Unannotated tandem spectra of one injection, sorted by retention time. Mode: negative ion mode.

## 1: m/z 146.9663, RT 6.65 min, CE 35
m/z (Th):
58.9586 59.0136 61.9880 68.9955 102.9485
Abund:
0.07 0.05 1.00 0.08 0.05

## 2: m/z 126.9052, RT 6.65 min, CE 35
m/z (Th):
55.0186 83.0500 85.0404 92.0158 126.9045
Abund:
0.02 0.02 0.03 0.02 1.00

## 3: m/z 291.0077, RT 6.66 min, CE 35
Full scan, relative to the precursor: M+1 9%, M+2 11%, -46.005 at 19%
m/z (Th):
92.9955 116.9954 166.9921 182.9871 186.9985 202.9933 207.0047 210.9820 227.0114 230.9881 250.9937 271.0009 291.0082
Abund:
0.05 0.35 0.70 0.04 1.00 0.05 0.34 0.06 0.07 0.05 0.05 0.04 0.06

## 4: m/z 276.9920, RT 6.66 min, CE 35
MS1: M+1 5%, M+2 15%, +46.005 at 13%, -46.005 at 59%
m/z (Th):
188.9966 192.9890 212.9949 276.9913
Abund:
0.05 1.00 0.06 0.06

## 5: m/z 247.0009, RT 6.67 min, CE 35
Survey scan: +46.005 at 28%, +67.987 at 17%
m/z (Th):
68.9955 92.9954 94.9946 112.9853 113.0016 128.9956 140.9954 144.9913 176.9973 178.9923 198.9984 206.9870 226.9937 246.9995
Abund:
0.21 0.94 0.56 0.15 0.29 0.18 0.25 0.27 1.00 0.62 0.16 0.44 0.26 0.47

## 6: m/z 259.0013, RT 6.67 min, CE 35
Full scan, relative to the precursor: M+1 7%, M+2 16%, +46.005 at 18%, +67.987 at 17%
m/z (Th):
102.9484 132.9904 146.9383 154.9922 170.9872 174.9982 192.9895 195.0053 198.9817 198.9998 218.9873 238.9940 239.0127 259.0007
Abund:
0.28 0.06 0.25 1.00 0.06 0.44 0.08 0.08 0.10 0.08 0.12 0.09 0.06 0.06

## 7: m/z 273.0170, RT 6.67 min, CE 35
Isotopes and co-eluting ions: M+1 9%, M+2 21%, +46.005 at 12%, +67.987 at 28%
m/z (Th):
92.9956 116.9955 128.9956 142.9921 149.0016 164.9956 166.9920 169.0077 189.0144 192.9914 204.9893 212.9978 232.9842
Abund:
0.22 0.13 0.37 0.15 0.36 0.12 0.11 1.00 0.27 0.12 0.11 0.18 0.33

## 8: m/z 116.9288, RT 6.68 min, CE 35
m/z (Th):
73.0292 99.9254 116.9281
Abund:
0.21 1.00 0.81

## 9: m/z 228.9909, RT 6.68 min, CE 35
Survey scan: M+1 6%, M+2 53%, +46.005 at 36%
m/z (Th):
68.9954 92.9954 112.9851 140.9952 142.9920 161.0013 180.9892 182.9879 188.9966 208.9838 209.0023 228.9900
Abund:
0.32 1.00 0.62 0.10 0.63 0.07 0.19 0.14 0.07 0.12 0.06 0.25

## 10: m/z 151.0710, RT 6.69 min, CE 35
m/z (Th):
86.0510 88.0666 106.0772 151.0703
Abund:
0.40 1.00 0.95 0.35

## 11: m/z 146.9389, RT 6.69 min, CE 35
m/z (Th):
58.9586 59.0135 61.9881 68.9955 102.9484
Abund:
0.07 0.04 1.00 0.06 0.06

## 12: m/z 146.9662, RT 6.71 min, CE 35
m/z (Th):
58.9586 61.9880 68.9955 78.9986 102.9484
Abund:
0.06 1.00 0.09 0.05 0.05

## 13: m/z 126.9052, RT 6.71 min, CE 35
m/z (Th):
54.9042 55.0186 58.0295 64.9559 83.0500 85.0404 126.9046
Abund:
0.02 0.03 0.02 0.02 0.04 0.03 1.00

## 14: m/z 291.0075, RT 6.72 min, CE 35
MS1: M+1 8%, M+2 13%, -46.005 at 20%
m/z (Th):
116.9954 166.9920 182.9871 186.9985 202.9932 207.0045 210.9820 227.0109 230.9879 250.9937 271.0006 291.0071
Abund:
0.35 0.71 0.10 1.00 0.06 0.33 0.06 0.08 0.06 0.07 0.06 0.05

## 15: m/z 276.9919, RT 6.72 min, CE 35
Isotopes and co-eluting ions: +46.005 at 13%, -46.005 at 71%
m/z (Th):
92.9955 192.9890 212.9955 216.9913 276.9935
Abund:
0.05 1.00 0.10 0.05 0.06

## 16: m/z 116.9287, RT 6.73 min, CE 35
m/z (Th):
73.0291 99.9253 116.9280
Abund:
0.22 1.00 0.86

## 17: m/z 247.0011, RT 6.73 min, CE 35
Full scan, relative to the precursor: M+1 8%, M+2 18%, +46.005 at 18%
m/z (Th):
68.9954 92.9954 94.9947 112.9853 113.0016 128.9954 140.9953 144.9917 176.9976 178.9922 198.9984 206.9868 226.9934 246.9996
Abund:
0.13 1.00 0.29 0.09 0.38 0.09 0.10 0.07 0.80 0.31 0.12 0.18 0.15 0.21

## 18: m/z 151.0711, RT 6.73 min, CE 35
m/z (Th):
86.0509 88.0666 106.0771 151.0702
Abund:
0.34 1.00 0.92 0.33

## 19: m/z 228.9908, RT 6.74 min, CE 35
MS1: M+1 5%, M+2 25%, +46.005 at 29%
m/z (Th):
68.9954 92.9953 112.9851 118.9921 140.9952 142.9919 161.0013 180.9888 182.9877 188.9967 208.9834 209.0021 228.9899
Abund:
0.20 1.00 0.38 0.04 0.07 0.47 0.05 0.18 0.10 0.06 0.29 0.08 0.15

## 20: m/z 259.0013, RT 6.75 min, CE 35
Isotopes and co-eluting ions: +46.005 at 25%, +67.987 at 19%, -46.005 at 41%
m/z (Th):
92.9955 102.9484 146.9382 154.9922 161.7950 170.9869 174.9981 192.9894 198.9824 218.9873 219.0065 238.9931 239.0126 259.0005
Abund:
0.07 0.35 0.20 1.00 0.07 0.07 0.36 0.08 0.13 0.10 0.07 0.12 0.08 0.10

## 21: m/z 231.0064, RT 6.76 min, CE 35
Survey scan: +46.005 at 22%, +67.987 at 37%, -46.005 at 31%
m/z (Th):
78.9998 92.9953 94.9936 104.9956 116.9953 130.9921 142.9920 147.0059 154.9921 170.9869 182.9869 190.9932 210.9816 210.9987
Abund:
0.19 0.32 0.14 0.17 1.00 0.81 0.27 0.18 0.18 0.52 0.58 0.18 0.50 0.20

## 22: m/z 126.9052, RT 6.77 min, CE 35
m/z (Th):
83.0498 85.0403 86.0245 97.0341 126.9045
Abund:
0.03 0.03 0.03 0.02 1.00

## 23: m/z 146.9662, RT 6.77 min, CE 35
m/z (Th):
58.9587 59.0135 61.9881 68.9955 102.9484
Abund:
0.07 0.04 1.00 0.06 0.05

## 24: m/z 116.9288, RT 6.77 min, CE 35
m/z (Th):
73.0291 99.9253 116.9280
Abund:
0.20 1.00 0.84

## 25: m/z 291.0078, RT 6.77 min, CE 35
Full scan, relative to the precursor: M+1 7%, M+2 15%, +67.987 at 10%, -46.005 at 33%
m/z (Th):
116.9954 166.9921 182.9868 186.9986 207.0046 210.9815 227.0105 230.9884 250.9946 270.9828 271.0009 291.0065
Abund:
0.31 0.63 0.07 1.00 0.33 0.06 0.05 0.11 0.06 0.04 0.05 0.05

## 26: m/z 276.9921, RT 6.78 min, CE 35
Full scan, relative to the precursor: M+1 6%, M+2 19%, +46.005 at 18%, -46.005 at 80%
m/z (Th):
91.0220 116.9956 140.9955 161.0018 162.9986 164.9963 173.0026 188.9968 192.9891 212.9952 216.9910 236.9977 257.0038 276.9926
Abund:
0.05 0.04 0.05 0.06 0.11 0.04 0.04 0.09 1.00 0.14 0.06 0.05 0.06 0.08

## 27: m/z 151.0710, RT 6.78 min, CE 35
m/z (Th):
86.0510 88.0667 106.0772 133.0597 151.0703
Abund:
0.29 0.96 1.00 0.04 0.37

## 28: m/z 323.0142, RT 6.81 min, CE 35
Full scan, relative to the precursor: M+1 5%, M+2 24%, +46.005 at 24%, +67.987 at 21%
m/z (Th):
109.8516 128.9957 171.0062 178.9920 192.9889 198.9982 219.0041 239.0116 242.9878 254.9869 262.9945 282.9826 282.9995 323.0143
Abund:
0.09 0.09 0.09 1.00 0.17 0.97 0.61 0.21 0.16 0.09 0.14 0.11 0.08 0.11

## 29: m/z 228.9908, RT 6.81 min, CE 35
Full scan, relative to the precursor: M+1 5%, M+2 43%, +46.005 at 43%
m/z (Th):
68.9954 92.9953 112.9851 118.9920 140.9952 142.9919 161.0011 168.9892 180.9891 182.9881 188.9966 208.9834 209.0020 228.9901
Abund:
0.25 1.00 0.50 0.06 0.09 0.31 0.06 0.06 0.11 0.15 0.07 0.37 0.08 0.12

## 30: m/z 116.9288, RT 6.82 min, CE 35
m/z (Th):
59.0135 73.0292 99.9254 116.9281
Abund:
0.04 0.21 1.00 0.84

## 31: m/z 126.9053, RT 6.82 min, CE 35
m/z (Th):
53.9888 55.0186 56.0217 63.8877 78.9988 81.8873 83.0499 126.9046
Abund:
0.02 0.03 0.03 0.02 0.02 0.02 0.05 1.00

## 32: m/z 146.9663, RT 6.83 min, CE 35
m/z (Th):
58.9586 61.9880 68.9954 102.9483
Abund:
0.07 1.00 0.07 0.06

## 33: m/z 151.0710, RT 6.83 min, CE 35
m/z (Th):
75.0049 86.0510 88.0667 106.0772 107.0498 151.0704
Abund:
0.05 0.36 1.00 0.86 0.05 0.29

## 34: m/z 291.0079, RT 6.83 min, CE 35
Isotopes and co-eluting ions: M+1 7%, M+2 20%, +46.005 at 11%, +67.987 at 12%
m/z (Th):
92.9955 116.9954 166.9921 182.9872 186.9985 204.9892 207.0046 210.9822 227.0113 230.9878 271.0004 291.0064
Abund:
0.08 0.39 0.62 0.06 1.00 0.05 0.26 0.06 0.07 0.08 0.07 0.06

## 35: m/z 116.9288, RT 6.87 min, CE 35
m/z (Th):
73.0291 99.9253 116.9280
Abund:
0.21 1.00 0.87

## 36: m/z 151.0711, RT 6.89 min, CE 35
m/z (Th):
86.0509 88.0666 106.0771 107.0498 111.0046 151.0702
Abund:
0.37 1.00 0.94 0.17 0.04 0.37

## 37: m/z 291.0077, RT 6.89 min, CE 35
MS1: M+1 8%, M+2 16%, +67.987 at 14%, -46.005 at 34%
m/z (Th):
92.9954 116.9953 166.9921 182.9869 186.9984 202.9926 207.0046 210.9814 227.0119 230.9882 231.0072 250.9937 271.0000 291.0067
Abund:
0.09 0.39 0.66 0.10 1.00 0.06 0.32 0.07 0.05 0.07 0.04 0.10 0.06 0.07

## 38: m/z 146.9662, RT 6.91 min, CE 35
m/z (Th):
58.9585 61.9879 68.9953 102.9483
Abund:
0.05 1.00 0.08 0.05

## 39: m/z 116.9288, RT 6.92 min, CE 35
m/z (Th):
73.0292 99.9254 116.9281
Abund:
0.18 1.00 0.77

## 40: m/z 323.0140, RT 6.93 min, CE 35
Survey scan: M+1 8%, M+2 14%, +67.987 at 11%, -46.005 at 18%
m/z (Th):
128.9952 178.9918 192.9889 194.9869 198.9979 214.9926 219.0040 222.9812 239.0105 242.9874 262.9938 282.9991 302.9883 323.0131
Abund:
0.11 1.00 0.10 0.11 0.99 0.11 0.56 0.11 0.23 0.13 0.12 0.10 0.07 0.10

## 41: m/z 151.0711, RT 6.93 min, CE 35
m/z (Th):
86.0509 88.0666 106.0771 107.0497 133.0598 151.0702
Abund:
0.33 1.00 0.95 0.09 0.05 0.38

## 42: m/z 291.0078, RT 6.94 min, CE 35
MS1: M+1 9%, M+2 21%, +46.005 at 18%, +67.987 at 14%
m/z (Th):
92.9955 116.9953 166.9919 182.9870 186.9984 202.9917 204.9894 207.0045 210.9818 230.9877 250.9925 270.9815 270.9995 291.0065
Abund:
0.08 0.42 0.81 0.10 1.00 0.09 0.09 0.39 0.08 0.08 0.06 0.07 0.08 0.12

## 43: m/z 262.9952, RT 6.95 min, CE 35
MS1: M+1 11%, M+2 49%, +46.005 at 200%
m/z (Th):
116.9954 128.9954 138.9998 156.9901 159.0057 166.9920 178.9920 179.0117 194.9870 202.9930 222.9817 222.9994 242.9878 262.9939
Abund:
0.21 0.66 0.15 0.20 0.19 0.36 0.17 0.14 0.74 0.15 0.88 0.17 1.00 0.49

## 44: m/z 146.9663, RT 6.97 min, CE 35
m/z (Th):
58.9586 59.0135 61.9880 68.9954
Abund:
0.06 0.04 1.00 0.09

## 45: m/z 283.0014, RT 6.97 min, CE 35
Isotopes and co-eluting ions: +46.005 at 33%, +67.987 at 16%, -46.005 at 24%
m/z (Th):
116.9952 128.9954 154.9924 156.9903 159.0057 166.9919 178.9920 194.9867 214.9926 222.9815 234.9995 242.9881 262.9941 282.9997
Abund:
0.17 0.72 0.20 0.26 0.24 0.47 0.40 1.00 0.38 0.82 0.15 0.65 0.48 0.87

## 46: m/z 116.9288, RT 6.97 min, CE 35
m/z (Th):
73.0291 99.9254 116.9280
Abund:
0.19 1.00 0.85

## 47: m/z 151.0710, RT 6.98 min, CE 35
m/z (Th):
86.0511 88.0667 106.0773 107.0500 151.0704
Abund:
0.36 0.99 1.00 0.04 0.38

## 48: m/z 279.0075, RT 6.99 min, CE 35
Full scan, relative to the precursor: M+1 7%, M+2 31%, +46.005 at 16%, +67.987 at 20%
m/z (Th):
68.9955 92.9955 104.9955 112.9852 125.0017 145.0078 168.9914 170.9870 190.9929 209.0036 218.9869 238.9938 258.9997 279.0063
Abund:
0.59 0.08 0.19 0.64 0.13 1.00 0.06 0.09 0.08 0.29 0.11 0.11 0.06 0.08

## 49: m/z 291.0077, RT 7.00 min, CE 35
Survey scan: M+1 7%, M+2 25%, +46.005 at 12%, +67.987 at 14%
m/z (Th):
92.9955 116.9952 128.9965 166.9919 182.9870 183.0061 186.9982 202.9926 207.0042 230.9875 250.9930 270.9817 270.9991 291.0061
Abund:
0.08 0.39 0.08 0.73 0.10 0.06 1.00 0.07 0.27 0.10 0.08 0.09 0.11 0.08

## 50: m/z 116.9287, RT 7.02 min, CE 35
m/z (Th):
73.0291 99.9253 116.9280
Abund:
0.19 1.00 0.88

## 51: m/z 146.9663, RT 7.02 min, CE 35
m/z (Th):
58.9586 61.9880 68.9954 102.9485
Abund:
0.05 1.00 0.17 0.04

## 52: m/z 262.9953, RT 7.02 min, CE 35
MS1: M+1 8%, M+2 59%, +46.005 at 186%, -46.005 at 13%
m/z (Th):
92.9955 116.9952 128.9953 156.9902 166.9919 178.9920 179.0111 194.9868 214.9932 222.9815 222.9996 242.9875 243.0036 262.9938
Abund:
0.16 0.35 0.56 0.23 0.67 0.26 0.17 0.81 0.22 0.69 0.16 1.00 0.19 0.49

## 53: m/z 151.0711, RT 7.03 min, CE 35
m/z (Th):
86.0510 88.0667 106.0773 151.0704
Abund:
0.30 1.00 0.92 0.39

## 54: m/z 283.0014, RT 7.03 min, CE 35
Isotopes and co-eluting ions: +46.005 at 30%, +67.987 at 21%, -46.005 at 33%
m/z (Th):
128.9953 156.9901 159.0056 166.9919 178.9920 179.0118 194.9870 198.9980 214.9926 222.9816 242.9873 262.9938 263.0114 282.9998
Abund:
0.57 0.28 0.29 0.54 0.42 0.29 1.00 0.19 0.60 0.66 0.70 0.43 0.21 0.65

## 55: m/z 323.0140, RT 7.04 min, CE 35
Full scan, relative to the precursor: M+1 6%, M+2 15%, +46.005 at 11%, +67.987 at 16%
m/z (Th):
128.9958 178.9921 192.9891 194.9874 198.9985 214.9929 219.0045 222.9816 239.0114 242.9881 262.9938 283.0003 303.0068 323.0131
Abund:
0.12 1.00 0.12 0.13 0.97 0.21 0.71 0.12 0.17 0.22 0.23 0.14 0.12 0.14

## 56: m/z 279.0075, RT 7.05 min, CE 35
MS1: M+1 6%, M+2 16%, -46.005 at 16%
m/z (Th):
68.9955 92.9954 104.9955 112.9852 125.0017 145.0079 170.9869 190.9926 209.0037 218.9871 238.9934 258.9994 279.0060
Abund:
0.37 0.06 0.19 0.37 0.11 1.00 0.09 0.06 0.26 0.07 0.06 0.07 0.04

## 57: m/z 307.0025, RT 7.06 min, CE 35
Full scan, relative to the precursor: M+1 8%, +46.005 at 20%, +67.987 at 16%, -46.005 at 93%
m/z (Th):
92.9955 102.9565 112.9854 116.9954 128.9965 152.9963 154.9922 170.9870 182.9872 202.9931 218.9868 222.9989 266.9875 307.0011
Abund:
0.48 0.52 0.44 0.65 0.91 0.62 0.58 0.46 1.00 0.90 0.48 0.54 0.63 0.56

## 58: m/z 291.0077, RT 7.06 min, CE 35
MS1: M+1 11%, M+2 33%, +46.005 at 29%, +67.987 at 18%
m/z (Th):
92.9955 116.9953 166.9920 186.9983 202.9922 204.9887 207.0043 227.0108 230.9878 242.9877 250.9937 270.9807 270.9985 291.0069
Abund:
0.14 0.27 0.69 1.00 0.08 0.08 0.38 0.05 0.14 0.07 0.13 0.14 0.09 0.11

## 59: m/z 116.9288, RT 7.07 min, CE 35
m/z (Th):
73.0291 99.9253 116.9280
Abund:
0.17 1.00 0.86

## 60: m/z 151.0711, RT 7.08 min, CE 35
m/z (Th):
86.0510 88.0667 106.0772 107.0499 151.0703
Abund:
0.29 1.00 0.96 0.12 0.43

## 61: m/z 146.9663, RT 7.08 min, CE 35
m/z (Th):
58.9586 61.9881 68.9955 102.9486
Abund:
0.06 1.00 0.12 0.04

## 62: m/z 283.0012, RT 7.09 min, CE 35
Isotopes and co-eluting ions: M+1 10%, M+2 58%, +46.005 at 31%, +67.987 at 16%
m/z (Th):
116.9953 128.9953 156.9902 166.9918 178.9921 194.9867 198.9981 214.9928 222.9814 222.9995 242.9867 262.9937 263.0098 282.9999
Abund:
0.26 0.65 0.42 0.50 0.21 0.88 0.18 0.48 0.79 0.21 1.00 0.53 0.17 0.70

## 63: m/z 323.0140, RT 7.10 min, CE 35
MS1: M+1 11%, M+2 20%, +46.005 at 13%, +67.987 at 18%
m/z (Th):
128.9956 178.9922 192.9894 194.9874 198.9984 214.9926 219.0043 239.0107 242.9875 262.9941 282.9818 283.0002 303.0058 323.0142
Abund:
0.11 1.00 0.13 0.11 0.89 0.14 0.62 0.20 0.17 0.20 0.13 0.15 0.12 0.12

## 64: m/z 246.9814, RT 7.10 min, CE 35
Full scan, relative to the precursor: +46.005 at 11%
m/z (Th):
68.9954 92.9954 118.9922 128.9954 130.9921 140.9952 176.9972 178.9921 180.9889 187.0007 198.9981 206.9869 226.9932 246.9805
Abund:
0.05 0.05 0.18 0.07 1.00 0.10 0.06 0.29 0.23 0.05 0.10 0.18 0.15 0.51

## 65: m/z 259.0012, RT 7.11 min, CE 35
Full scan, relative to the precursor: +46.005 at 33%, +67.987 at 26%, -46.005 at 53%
m/z (Th):
68.9955 102.9484 146.9384 154.9922 171.0058 174.9982 188.9973 190.9919 192.9891 199.0000 218.9871 219.0055 238.9935 258.9999
Abund:
0.12 0.43 0.29 0.66 0.10 1.00 0.15 0.22 0.28 0.13 0.14 0.13 0.21 0.23

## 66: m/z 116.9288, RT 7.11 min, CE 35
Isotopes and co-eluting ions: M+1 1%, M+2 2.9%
m/z (Th):
73.0292 99.9254 116.9281
Abund:
0.16 1.00 0.84

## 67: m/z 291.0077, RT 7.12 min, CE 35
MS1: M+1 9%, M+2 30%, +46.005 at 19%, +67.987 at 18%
m/z (Th):
92.9955 116.9954 166.9920 182.9872 186.9984 202.9922 204.9884 207.0043 227.0106 230.9878 250.9934 270.9814 270.9999 291.0063
Abund:
0.07 0.30 0.59 0.07 1.00 0.09 0.08 0.51 0.10 0.17 0.10 0.09 0.11 0.12

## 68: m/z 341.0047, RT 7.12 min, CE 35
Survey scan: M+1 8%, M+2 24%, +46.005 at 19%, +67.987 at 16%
m/z (Th):
166.9919 188.9969 194.9864 216.9887 232.9842 236.9955 252.9895 254.9871 257.0023 277.0083 280.9847 300.9909 320.9983 341.0050
Abund:
0.09 0.05 0.04 1.00 0.08 0.50 0.05 0.04 0.08 0.04 0.08 0.06 0.05 0.06

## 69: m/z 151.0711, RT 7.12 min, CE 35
m/z (Th):
86.0511 88.0667 106.0772 107.0498 151.0703
Abund:
0.27 1.00 0.86 0.04 0.34

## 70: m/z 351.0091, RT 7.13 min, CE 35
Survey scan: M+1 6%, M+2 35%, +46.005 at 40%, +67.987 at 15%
m/z (Th):
140.9953 178.9922 197.0025 198.9981 206.9866 226.9930 246.9993 250.9930 262.9939 267.0054 290.9883 310.9948 330.9999 351.0073
Abund:
0.25 0.53 0.11 0.36 0.79 1.00 0.71 0.11 0.11 0.34 0.10 0.10 0.11 0.20

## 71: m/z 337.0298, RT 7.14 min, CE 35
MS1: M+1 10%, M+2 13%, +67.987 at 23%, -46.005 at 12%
m/z (Th):
116.9953 152.9954 166.9921 173.0013 186.9987 193.0077 204.9887 213.0137 232.9836 233.0203 252.9900 256.9840 257.0032 316.9848
Abund:
0.40 0.19 0.45 0.69 0.24 0.77 0.47 0.82 1.00 0.41 0.42 0.20 0.20 0.21

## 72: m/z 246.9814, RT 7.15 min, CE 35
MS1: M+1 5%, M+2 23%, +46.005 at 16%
m/z (Th):
68.9955 92.9954 118.9921 128.9955 130.9922 140.9953 176.9974 178.9922 180.9890 198.9986 206.9868 226.9934 246.9808
Abund:
0.06 0.05 0.05 0.08 1.00 0.15 0.05 0.29 0.22 0.10 0.22 0.18 0.33

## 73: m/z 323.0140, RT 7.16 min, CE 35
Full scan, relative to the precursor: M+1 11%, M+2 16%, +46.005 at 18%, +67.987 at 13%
m/z (Th):
92.9955 178.9921 192.9889 194.9868 198.9983 214.9929 219.0042 222.9813 239.0106 242.9879 262.9942 282.9808 283.0001 303.0071
Abund:
0.09 1.00 0.27 0.10 1.00 0.14 0.68 0.09 0.20 0.20 0.14 0.11 0.14 0.10

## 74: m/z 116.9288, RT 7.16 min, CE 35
m/z (Th):
73.0292 99.9254 116.9281
Abund:
0.17 1.00 0.85

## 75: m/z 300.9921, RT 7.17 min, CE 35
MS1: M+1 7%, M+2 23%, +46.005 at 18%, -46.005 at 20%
m/z (Th):
116.9954 128.9955 132.9904 166.9921 176.9963 182.9870 194.9870 197.0028 204.9888 216.9885 232.9838 260.9785 280.9847 300.9911
Abund:
0.35 0.31 0.20 0.41 0.24 0.17 0.23 0.50 0.32 0.24 1.00 0.59 0.35 0.40

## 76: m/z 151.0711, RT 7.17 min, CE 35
m/z (Th):
86.0510 88.0667 106.0773 107.0499 151.0704
Abund:
0.37 1.00 0.87 0.04 0.32

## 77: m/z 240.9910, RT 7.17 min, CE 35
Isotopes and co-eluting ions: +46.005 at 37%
m/z (Th):
92.9956 104.9955 116.9955 142.9924 152.9958 154.9924 170.9872 180.9908 192.9894 197.1543 200.9969 220.9841 221.0033 240.9909
Abund:
0.11 0.10 0.08 0.15 0.06 1.00 0.06 0.06 0.16 0.04 0.06 0.49 0.07 0.13

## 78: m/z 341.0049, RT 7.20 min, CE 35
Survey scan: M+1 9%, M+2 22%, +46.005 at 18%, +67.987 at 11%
m/z (Th):
166.9921 194.9872 216.9888 232.9841 236.9953 252.9897 257.0016 260.9788 280.9846 281.0026 300.9914 320.9796 320.9986 341.0046
Abund:
0.08 0.05 1.00 0.11 0.49 0.08 0.15 0.08 0.12 0.06 0.07 0.05 0.05 0.07

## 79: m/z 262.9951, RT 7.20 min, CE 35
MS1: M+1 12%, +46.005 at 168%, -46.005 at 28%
m/z (Th):
104.9285 116.9954 128.9955 156.9901 166.9919 178.9923 194.9868 202.9922 214.9927 222.9815 222.9984 242.9872 243.0050 262.9937
Abund:
0.10 0.23 0.39 0.26 0.52 0.15 0.91 0.20 0.34 0.56 0.23 1.00 0.16 0.44

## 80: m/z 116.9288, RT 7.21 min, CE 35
m/z (Th):
73.0291 99.9253 116.9280
Abund:
0.15 1.00 0.85

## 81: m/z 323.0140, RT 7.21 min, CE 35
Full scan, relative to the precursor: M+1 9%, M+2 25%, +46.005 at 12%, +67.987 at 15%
m/z (Th):
178.9919 192.9888 194.9871 198.9981 214.9923 219.0040 222.9818 239.0106 242.9872 262.9940 282.9807 282.9996 303.0064 323.0138
Abund:
0.98 0.21 0.12 1.00 0.20 0.93 0.10 0.22 0.19 0.21 0.18 0.14 0.14 0.21

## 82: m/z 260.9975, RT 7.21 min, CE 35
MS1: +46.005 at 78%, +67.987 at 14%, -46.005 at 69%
m/z (Th):
92.9954 102.9331 128.9955 146.9870 154.9920 173.0010 180.9890 192.9889 200.9962 220.9836 221.0025 240.9897 241.0086 260.9965
Abund:
0.11 0.13 0.09 0.15 1.00 0.10 0.35 0.27 0.13 0.77 0.18 0.23 0.10 0.14

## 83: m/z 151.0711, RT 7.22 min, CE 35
m/z (Th):
86.0510 88.0666 106.0771 151.0702
Abund:
0.30 1.00 0.94 0.37

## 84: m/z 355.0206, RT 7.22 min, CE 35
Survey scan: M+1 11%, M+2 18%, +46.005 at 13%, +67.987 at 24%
m/z (Th):
190.9920 204.9886 206.9866 210.9979 231.0042 234.9822 251.0104 254.9874 270.9803 271.0173 274.9941 295.0002 297.1519 355.0205
Abund:
0.78 0.21 0.12 1.00 0.77 0.09 0.32 0.12 0.09 0.12 0.16 0.09 0.10 0.12

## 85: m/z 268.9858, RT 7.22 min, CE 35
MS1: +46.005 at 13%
m/z (Th):
108.9901 116.9952 140.9951 154.9920 161.0014 182.9866 188.9961 209.0024 220.9832 228.9887 229.0083 248.9784 248.9954 268.9843
Abund:
0.08 0.33 0.16 1.00 0.07 0.19 0.15 0.17 0.55 0.13 0.09 0.40 0.19 0.31

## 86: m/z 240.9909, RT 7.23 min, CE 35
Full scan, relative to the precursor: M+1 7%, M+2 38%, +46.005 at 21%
m/z (Th):
92.9955 104.9955 116.9955 123.0084 137.0020 152.9957 153.0065 154.9923 157.0081 180.9908 183.0045 192.9890 220.9837 240.9904
Abund:
0.09 0.10 0.12 0.07 0.06 0.06 0.06 1.00 0.07 0.10 0.14 0.32 0.72 0.17

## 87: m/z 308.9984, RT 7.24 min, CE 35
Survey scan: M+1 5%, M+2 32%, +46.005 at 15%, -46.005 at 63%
m/z (Th):
96.9596 154.9922 180.9902 182.9863 200.9965 204.9888 224.9951 228.9906 240.9892 248.9789 248.9970 268.9849 288.9904 308.9980
Abund:
0.08 0.05 0.04 0.04 0.08 1.00 0.32 0.05 0.05 0.06 0.06 0.06 0.04 0.11

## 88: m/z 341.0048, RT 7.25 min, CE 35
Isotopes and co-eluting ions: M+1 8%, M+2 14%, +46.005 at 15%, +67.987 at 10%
m/z (Th):
166.9920 186.9991 216.9887 232.9843 236.9953 252.9899 257.0016 260.9785 280.9844 300.9912
Abund:
0.11 0.05 1.00 0.08 0.57 0.04 0.13 0.06 0.07 0.07

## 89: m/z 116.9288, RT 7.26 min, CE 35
m/z (Th):
73.0292 99.9254 116.9281
Abund:
0.15 1.00 0.85

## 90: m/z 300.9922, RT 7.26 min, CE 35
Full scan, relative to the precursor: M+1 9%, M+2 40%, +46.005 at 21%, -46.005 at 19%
m/z (Th):
116.9953 128.9954 156.9903 166.9917 176.9960 194.9867 197.0023 204.9885 216.9887 232.9835 252.9893 260.9783 280.9839 300.9908
Abund:
0.40 0.22 0.18 0.37 0.24 0.34 0.28 0.48 0.34 1.00 0.18 0.55 0.34 0.39

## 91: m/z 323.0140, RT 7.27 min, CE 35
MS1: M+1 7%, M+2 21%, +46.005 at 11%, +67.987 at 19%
m/z (Th):
178.9921 192.9890 194.9866 198.9983 214.9926 219.0042 222.9821 239.0108 242.9882 262.9935 282.9801 282.9996 303.0065 323.0132
Abund:
0.89 0.15 0.11 1.00 0.11 0.89 0.11 0.21 0.16 0.17 0.17 0.16 0.15 0.12

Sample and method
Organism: Homo sapiens
Instrument: Thermo Orbitrap Fusion Lumos Tribrid
Preparation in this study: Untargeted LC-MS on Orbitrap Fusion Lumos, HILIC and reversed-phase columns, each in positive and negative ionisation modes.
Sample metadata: method: reversed-phase negative mode; clinical group: leukemia; material: pre-infusion CD19 CAR-T cells; outcome: Short term responders; sample source: CAR-T cells
Dataset: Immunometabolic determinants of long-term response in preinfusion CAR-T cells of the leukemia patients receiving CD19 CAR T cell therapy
